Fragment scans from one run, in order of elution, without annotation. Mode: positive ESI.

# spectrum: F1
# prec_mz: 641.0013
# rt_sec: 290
#m/z,intensità
97.0660,22
116.9179,22
130.0876,21
152.9875,19
175.1189,27
183.0203,25
195.0940,18
221.1420,19
222.0087,19
225.1209,20
266.1724,20
293.2072,19
302.9978,17
410.2231,21
423.2553,23
433.1282,18
447.0369,21
475.0531,31
514.1868,24
541.8753,18
602.0241,100
603.0262,79
619.9285,18
623.0342,18
641.0018,43
$$$$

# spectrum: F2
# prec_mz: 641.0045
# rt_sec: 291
#m/z,intensità
123.1100,12
133.9624,13
134.0172,14
152.9708,12
167.0211,16
168.1045,13
208.9753,17
209.1205,13
243.0341,14
249.9563,13
251.0897,11
263.0583,11
312.0090,10
415.9760,11
512.9348,11
526.1069,12
539.9943,12
558.0211,11
582.0003,11
602.0168,100
603.0411,13
$$$$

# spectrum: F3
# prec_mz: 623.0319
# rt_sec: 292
#m/z,intensità
269.9354,4
287.9474,4
289.9417,7
290.9263,4
331.9524,11
333.9488,4
351.9582,9
353.9541,5
373.9640,4
393.9696,23
395.9666,4
413.9755,15
415.9716,15
455.9860,19
457.9818,5
475.9927,23
477.9890,39
478.9864,5
540.0055,99
541.0078,12
558.0164,35
559.0192,4
623.0320,100
$$$$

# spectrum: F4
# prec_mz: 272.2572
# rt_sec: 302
#m/z,intensità
100.0731,35
102.0871,5
104.0669,13
106.0835,6
107.0837,3
113.0779,3
118.0766,3
187.1069,3
212.2368,5
228.1196,3
230.2444,11
235.0963,3
254.2464,100
255.2513,35
256.2617,10
272.2559,89
$$$$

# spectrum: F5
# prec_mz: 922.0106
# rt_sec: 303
#m/z,intensità
152.9795,4
263.1453,4
277.1898,4
285.0278,4
298.0800,5
300.0707,4
305.0773,3
344.9684,3
361.1517,4
407.1373,4
426.9727,4
550.9938,3
644.0062,4
789.8309,4
922.0106,100
$$$$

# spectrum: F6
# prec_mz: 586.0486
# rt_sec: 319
#m/z,intensità
99.9823,12
175.0972,7
223.9948,7
249.9894,5
257.0196,5
285.9534,8
297.1246,9
321.2486,6
331.0052,8
336.9458,6
346.2025,7
351.1460,5
351.9524,6
385.2318,7
393.9707,8
413.9718,9
425.0142,5
445.9310,6
455.9681,6
478.1765,7
531.2676,7
544.9535,6
558.0132,100
559.0185,11
560.0267,8
583.2555,5
586.0520,31
$$$$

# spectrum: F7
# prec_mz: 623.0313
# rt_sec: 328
#m/z,intensità
269.9350,4
287.9485,4
289.9412,7
290.9249,4
291.9367,5
329.9562,4
331.9532,11
349.9637,4
351.9588,9
353.9539,5
393.9691,22
395.9651,4
413.9753,16
415.9708,15
455.9866,21
457.9815,8
475.9929,23
477.9882,40
478.9867,4
540.0049,100
541.0076,11
558.0151,35
559.0169,4
623.0315,100
$$$$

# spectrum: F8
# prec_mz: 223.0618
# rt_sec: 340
#m/z,intensità
108.0805,36
109.0867,35
127.0986,37
133.0706,31
134.1010,31
139.0100,36
153.0591,34
155.9790,33
159.9274,29
169.0344,55
175.1311,39
176.1445,47
191.0035,49
207.0322,100
209.0032,29
209.0319,35
212.9132,34
213.0041,34
$$$$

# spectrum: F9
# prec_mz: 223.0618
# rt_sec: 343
#m/z,intensità
118.0350,7
135.0296,8
137.0054,6
147.0627,7
148.0752,8
149.0221,7
151.0253,7
155.0012,7
155.0789,6
156.0165,6
159.0588,10
160.0451,6
167.0556,7
169.0344,46
169.0776,6
170.0445,7
171.0143,13
172.0878,8
176.1475,12
177.1377,9
180.0949,7
181.0920,9
190.9996,77
191.9933,16
192.1721,7
192.9828,10
200.9985,6
207.0329,89
208.0295,20
209.0109,100
210.0108,19
211.0090,10
214.9860,9
216.9761,6
217.0762,10
219.1730,7
$$$$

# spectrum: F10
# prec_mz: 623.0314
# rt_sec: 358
#m/z,intensità
269.9355,4
287.9467,4
289.9427,7
291.9367,4
329.9572,4
331.9523,12
351.9582,9
353.9557,5
393.9695,22
395.9647,4
413.9755,16
415.9714,13
455.9872,18
457.9816,6
475.9929,21
477.9884,41
478.9875,5
540.0062,96
541.0090,11
558.0170,32
559.0199,4
623.0333,100
$$$$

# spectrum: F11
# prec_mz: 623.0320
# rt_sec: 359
#m/z,intensità
269.9350,5
287.9457,4
289.9426,7
290.9257,6
291.9370,4
311.9459,3
329.9570,4
331.9527,12
333.9481,5
351.9579,9
353.9555,5
373.9631,5
393.9696,24
395.9655,4
413.9756,16
415.9717,14
455.9872,19
457.9821,6
475.9926,24
477.9886,40
478.9865,5
540.0054,100
541.0081,12
558.0154,35
559.0215,4
623.0316,94
$$$$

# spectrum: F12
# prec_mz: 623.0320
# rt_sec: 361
#m/z,intensità
269.9366,4
287.9465,4
289.9426,7
290.9275,4
291.9401,4
329.9576,4
331.9542,11
333.9475,4
349.9626,4
351.9600,10
353.9550,5
373.9656,4
393.9704,22
395.9664,4
413.9778,14
415.9727,14
455.9868,20
457.9837,7
475.9942,22
477.9891,40
478.9932,5
540.0063,98
541.0098,12
558.0177,35
559.0211,4
623.0323,100
$$$$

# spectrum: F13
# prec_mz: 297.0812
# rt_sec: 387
#m/z,intensità
225.0413,33
226.0432,9
227.0209,7
247.0086,4
248.9858,5
265.0173,15
266.0178,4
266.9967,52
267.9984,13
268.9948,5
281.0509,18
282.0509,7
283.0294,100
284.0298,24
285.0246,11
$$$$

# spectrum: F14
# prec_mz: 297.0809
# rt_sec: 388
#m/z,intensità
225.0415,32
226.0419,6
227.0244,7
228.9944,4
247.0095,7
248.9876,6
265.0157,15
266.9982,48
267.9973,13
268.9943,9
281.0505,21
282.0511,4
283.0300,100
284.0295,23
285.0277,7
$$$$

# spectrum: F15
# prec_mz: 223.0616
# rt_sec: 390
#m/z,intensità
108.0772,80
109.0677,66
116.9701,100
123.0809,69
132.9558,71
150.0253,75
151.1132,71
155.9684,95
156.9738,87
177.1288,66
191.0027,64
191.9976,91
192.0731,65
203.0574,56
207.0430,93
208.0338,67
223.0646,61
$$$$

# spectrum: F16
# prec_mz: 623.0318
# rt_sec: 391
#m/z,intensità
125.9897,4
269.9355,4
287.9456,4
289.9420,6
290.9275,4
291.9379,4
309.9503,3
311.9457,3
329.9577,4
331.9531,11
333.9467,4
349.9621,4
351.9603,8
353.9537,4
373.9633,4
393.9704,25
395.9659,4
413.9756,16
415.9725,13
455.9871,19
457.9839,6
475.9926,23
477.9888,36
478.9869,4
540.0053,100
541.0068,11
558.0165,33
559.0206,5
623.0312,88
$$$$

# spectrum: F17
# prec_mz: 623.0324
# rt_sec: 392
#m/z,intensità
269.9355,3
287.9456,4
289.9409,8
290.9261,4
291.9371,4
311.9447,4
329.9557,5
331.9525,11
333.9496,4
349.9627,4
351.9583,11
353.9532,5
373.9635,5
393.9694,23
395.9660,5
413.9761,14
415.9714,15
455.9863,20
457.9833,6
475.9924,24
477.9880,39
478.9888,5
540.0054,100
541.0089,12
558.0149,36
559.0205,4
623.0316,94
$$$$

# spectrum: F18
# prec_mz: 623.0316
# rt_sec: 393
#m/z,intensità
269.9355,4
274.9302,4
287.9459,4
289.9417,7
290.9279,5
291.9391,4
329.9583,4
331.9520,12
351.9599,9
352.9435,3
353.9539,4
373.9641,4
393.9704,22
395.9646,5
413.9749,14
415.9726,13
455.9869,21
457.9818,6
475.9929,25
477.9887,38
478.9893,5
540.0051,100
541.0077,11
558.0162,32
559.0200,4
623.0314,95
$$$$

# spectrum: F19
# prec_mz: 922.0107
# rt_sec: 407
#m/z,intensità
115.0756,5
177.1143,5
182.0384,9
223.0582,7
225.0488,6
237.0751,5
240.0915,6
246.0920,7
285.0021,7
290.8627,6
299.0605,9
302.1352,7
310.8928,6
342.2933,5
355.0737,17
357.0747,7
359.0350,20
367.2657,7
423.2453,6
465.8774,6
476.9095,6
583.0306,6
683.0694,6
718.6107,6
768.8007,5
790.0261,9
880.3442,5
904.3566,6
918.0376,5
922.0104,100
$$$$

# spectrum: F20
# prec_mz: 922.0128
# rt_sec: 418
#m/z,intensità
173.1236,5
177.0925,6
184.0776,5
187.0836,5
229.1602,6
299.0649,8
300.0672,5
325.2730,9
337.2710,5
354.1621,5
355.0675,12
357.1771,6
359.0345,6
371.0992,6
411.1325,5
411.2365,5
445.1212,6
454.1777,6
482.9232,5
709.5453,5
749.0565,5
767.0255,7
922.0117,100
$$$$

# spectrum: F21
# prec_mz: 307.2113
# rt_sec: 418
#m/z,intensità
121.0275,6
137.0061,14
138.0072,5
139.0252,8
147.1193,8
152.1161,7
155.0176,14
157.0138,6
163.0390,5
163.8757,6
165.0299,6
171.0106,100
172.0086,18
175.0849,8
186.0635,5
187.0727,5
221.0937,5
225.8647,5
239.1086,8
256.9732,6
266.0736,5
$$$$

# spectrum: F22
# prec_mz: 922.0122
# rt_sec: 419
#m/z,intensità
103.0412,7
139.0721,5
175.9955,6
178.1700,5
223.0551,8
247.1264,5
255.0937,5
255.9693,5
256.8210,8
259.0592,5
282.9763,6
286.0059,5
298.2242,5
299.0641,7
308.8742,5
333.1447,6
341.4181,5
355.0633,29
356.0648,6
359.0253,22
371.1001,7
396.0289,7
430.0921,9
437.2142,7
628.9756,5
642.1102,6
680.3600,5
922.0098,100
$$$$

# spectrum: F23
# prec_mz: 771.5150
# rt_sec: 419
#m/z,intensità
176.9875,4
184.0691,11
195.0004,100
577.5303,7
578.5349,4
771.5158,10
$$$$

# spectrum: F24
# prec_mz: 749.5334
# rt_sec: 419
#m/z,intensità
110.1032,9
111.0785,13
111.1152,13
120.9652,10
121.1000,16
123.1142,12
137.1234,8
149.1333,12
153.1603,6
165.1284,6
172.0351,6
173.0179,11
184.0746,14
189.1589,6
195.0028,42
219.1286,6
237.1871,8
238.1089,7
239.2363,18
240.2400,9
243.9883,6
244.1441,6
265.2484,27
297.0501,6
305.1803,7
313.2686,23
314.2792,12
339.2935,7
507.2677,7
575.4999,12
576.5160,8
577.5180,100
578.5195,65
579.5264,18
620.8869,6
660.8010,6
$$$$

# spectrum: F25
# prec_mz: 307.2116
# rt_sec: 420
#m/z,intensità
118.9945,6
121.0127,20
137.0092,6
139.0190,8
149.0246,5
152.9998,12
153.9994,6
155.0194,37
156.0210,4
156.9941,4
157.0224,6
157.9957,4
171.0118,100
172.0131,7
179.1011,6
189.0291,6
207.1065,6
213.0903,4
223.0986,5
224.1163,5
239.1201,7
248.1294,4
305.1570,11
$$$$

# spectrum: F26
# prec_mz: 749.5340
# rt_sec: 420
#m/z,intensità
95.0828,11
109.0967,7
111.1184,8
123.1136,10
127.1077,7
129.0497,5
130.0791,6
135.1173,13
153.1218,10
155.0062,5
160.1189,5
173.1091,6
177.1110,8
184.0717,7
187.1376,5
195.0009,36
239.2435,6
262.1779,7
265.2505,21
273.0199,6
289.1494,6
313.2753,23
339.2912,11
340.2522,6
355.0712,5
393.1499,6
399.2143,5
427.2701,6
437.2208,6
553.5136,5
575.4987,9
577.5203,100
577.6182,5
578.5186,34
579.5325,20
598.1072,6
$$$$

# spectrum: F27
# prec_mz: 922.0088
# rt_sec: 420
#m/z,intensità
155.1047,4
185.1328,4
224.0587,6
241.0988,4
299.0616,8
330.9227,4
355.0699,9
359.0319,4
360.0251,10
382.9241,4
552.5176,5
649.0415,5
677.9961,4
922.0095,100
$$$$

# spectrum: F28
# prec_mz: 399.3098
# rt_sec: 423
#m/z,intensità
95.9788,7
97.1007,8
121.1015,7
131.9768,6
133.0987,6
133.9738,11
149.0931,7
154.0201,5
159.0250,6
163.1507,6
171.1152,7
187.1452,8
214.1741,5
266.1104,5
269.2197,6
314.2050,6
331.9559,6
393.9773,5
397.2474,15
399.3067,100
$$$$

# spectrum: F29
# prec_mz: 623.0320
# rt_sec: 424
#m/z,intensità
269.9353,4
287.9468,5
289.9423,6
290.9271,4
291.9390,5
329.9579,4
331.9535,12
333.9476,5
351.9614,7
353.9553,6
373.9648,4
393.9706,24
395.9654,5
413.9781,15
415.9724,14
455.9870,19
457.9834,7
475.9940,25
477.9888,41
478.9831,4
540.0060,100
541.0099,12
558.0161,35
559.0208,4
623.0316,96
$$$$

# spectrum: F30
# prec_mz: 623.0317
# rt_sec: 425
#m/z,intensità
269.9348,5
287.9448,4
289.9409,7
290.9261,4
291.9402,4
311.9469,4
329.9565,4
331.9519,12
333.9477,5
351.9581,9
352.9427,4
353.9523,5
373.9628,4
391.9740,4
393.9695,22
395.9660,4
413.9750,16
415.9717,15
455.9860,22
457.9846,7
475.9923,24
477.9883,39
478.9871,4
540.0060,100
541.0071,13
558.0164,35
559.0219,4
623.0311,97
$$$$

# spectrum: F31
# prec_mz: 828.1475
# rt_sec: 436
#m/z,intensità
163.1568,6
169.0830,11
170.0890,7
185.0744,14
211.1265,6
221.0692,5
229.1174,6
230.1087,9
231.1192,6
233.1189,7
243.1120,7
257.1350,5
258.1365,9
266.1930,6
273.1343,8
275.1570,7
285.1476,7
330.1861,7
427.1949,7
576.4960,6
673.9027,7
685.2703,5
734.8992,5
747.0030,7
767.4805,5
767.5132,6
828.1520,100
$$$$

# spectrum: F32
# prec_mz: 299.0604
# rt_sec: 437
#m/z,intensità
95.0487,4
107.0850,9
119.0839,4
145.1207,4
176.0350,3
186.2202,4
193.0730,3
211.0821,3
214.9909,5
225.0429,31
226.0391,16
227.0255,4
228.0438,5
230.1104,3
245.0820,3
247.0086,4
248.9895,8
249.9975,5
256.2515,3
265.0152,13
266.0227,6
266.9962,44
268.0027,13
268.9980,7
281.0468,14
282.0519,4
283.0294,85
284.0275,30
285.0276,15
299.0605,100
$$$$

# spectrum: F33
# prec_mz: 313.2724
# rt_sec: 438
#m/z,intensità
207.0305,6
223.0243,4
225.0412,77
226.0417,21
227.0217,12
229.0024,5
247.0104,7
248.9872,9
265.0185,16
266.0192,7
266.9981,66
267.9982,22
268.9936,14
281.0489,14
282.0530,3
283.0293,100
284.0297,31
285.0272,14
299.0608,71
300.0604,24
301.0576,11
$$$$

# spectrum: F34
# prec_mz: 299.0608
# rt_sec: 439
#m/z,intensità
99.0401,3
223.0244,3
225.0415,33
226.0420,7
227.0351,8
247.0121,3
248.9837,4
265.0206,11
266.0157,3
266.9978,50
267.9970,16
268.9922,7
269.9874,3
281.0496,17
282.0473,7
283.0295,78
284.0318,22
285.0270,10
299.0603,100
$$$$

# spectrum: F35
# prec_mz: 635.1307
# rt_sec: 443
#m/z,intensità
100.9903,3
111.1134,4
167.0552,5
169.0506,5
174.0537,4
212.1044,4
223.1425,4
224.0613,4
224.0767,5
225.0411,12
225.0628,7
227.0403,8
228.0466,3
239.1792,3
281.0473,5
285.0063,4
285.2931,4
299.0651,16
300.0646,5
301.0606,18
302.0504,6
347.9723,4
355.0657,5
357.0636,20
358.0667,9
362.0168,3
412.9540,4
430.0943,4
443.3474,4
633.4609,33
635.1296,100
$$$$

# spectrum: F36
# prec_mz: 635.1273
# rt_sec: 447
#m/z,intensità
167.0498,2
187.0964,2
188.1167,2
223.0581,6
224.0599,3
225.0566,2
281.1537,3
285.0045,3
285.0561,2
286.0049,4
300.0632,4
301.0600,3
302.0342,2
302.0702,2
303.0172,4
303.0935,2
305.2513,2
307.9953,2
355.0759,3
356.0622,4
357.0687,22
358.0639,9
359.0326,3
359.0681,5
360.0607,2
361.0222,5
374.0793,4
375.0798,2
375.2320,2
400.2256,2
490.0556,2
509.2974,2
577.0909,3
618.1240,2
633.1605,3
635.1298,100
$$$$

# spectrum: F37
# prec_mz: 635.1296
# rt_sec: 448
#m/z,intensità
99.0812,4
111.0399,5
176.0612,4
201.1128,4
207.0950,3
223.0637,7
225.0405,5
225.0664,8
226.0451,3
227.0407,7
227.9761,3
240.0915,3
249.1361,4
287.0158,3
299.0640,13
300.0606,11
301.0592,10
302.0618,4
325.0511,3
355.0637,12
356.0688,11
357.0681,20
359.0238,3
359.0573,6
375.0870,3
376.3320,3
429.0785,4
432.0826,4
463.1859,4
475.9970,4
635.1295,100
$$$$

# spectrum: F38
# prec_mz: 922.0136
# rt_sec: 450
#m/z,intensità
95.0826,5
119.0855,7
146.9790,6
159.1191,6
195.0044,7
225.0372,6
233.1535,5
243.0553,6
285.0041,8
299.0600,13
318.9856,5
355.0740,49
356.0759,11
357.0677,13
359.0327,25
371.0945,10
373.0901,5
416.2344,6
445.1112,8
468.2943,5
472.2521,6
475.2248,5
530.2474,5
806.2398,7
807.9128,5
922.0136,100
$$$$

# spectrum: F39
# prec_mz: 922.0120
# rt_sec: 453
#m/z,intensità
134.9990,8
157.0986,5
207.1004,5
223.0603,7
270.1777,6
288.1245,5
298.8889,6
299.0619,18
299.2578,5
300.0516,8
301.0634,8
303.0195,7
309.2163,5
332.1786,6
344.0029,5
355.0727,25
357.0393,6
359.0275,13
360.0229,6
371.0960,14
372.1032,8
429.0930,9
441.2400,6
451.2756,7
483.2065,5
640.0943,6
716.4460,5
756.8203,6
870.4959,5
904.5842,5
922.0148,100
$$$$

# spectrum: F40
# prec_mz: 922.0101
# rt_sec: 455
#m/z,intensità
123.0737,5
162.0763,4
171.0647,5
251.1643,4
260.9651,4
286.2170,4
299.0641,12
301.0543,6
303.0263,6
320.0776,5
323.1383,4
339.0849,5
355.0738,27
356.0823,12
359.0304,8
360.0280,6
371.1007,18
375.0458,4
429.0378,5
429.0883,13
441.2245,4
445.1121,6
580.2563,4
922.0124,100
$$$$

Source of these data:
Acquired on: maXis
Method: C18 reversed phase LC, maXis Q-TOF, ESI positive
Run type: blank
Project: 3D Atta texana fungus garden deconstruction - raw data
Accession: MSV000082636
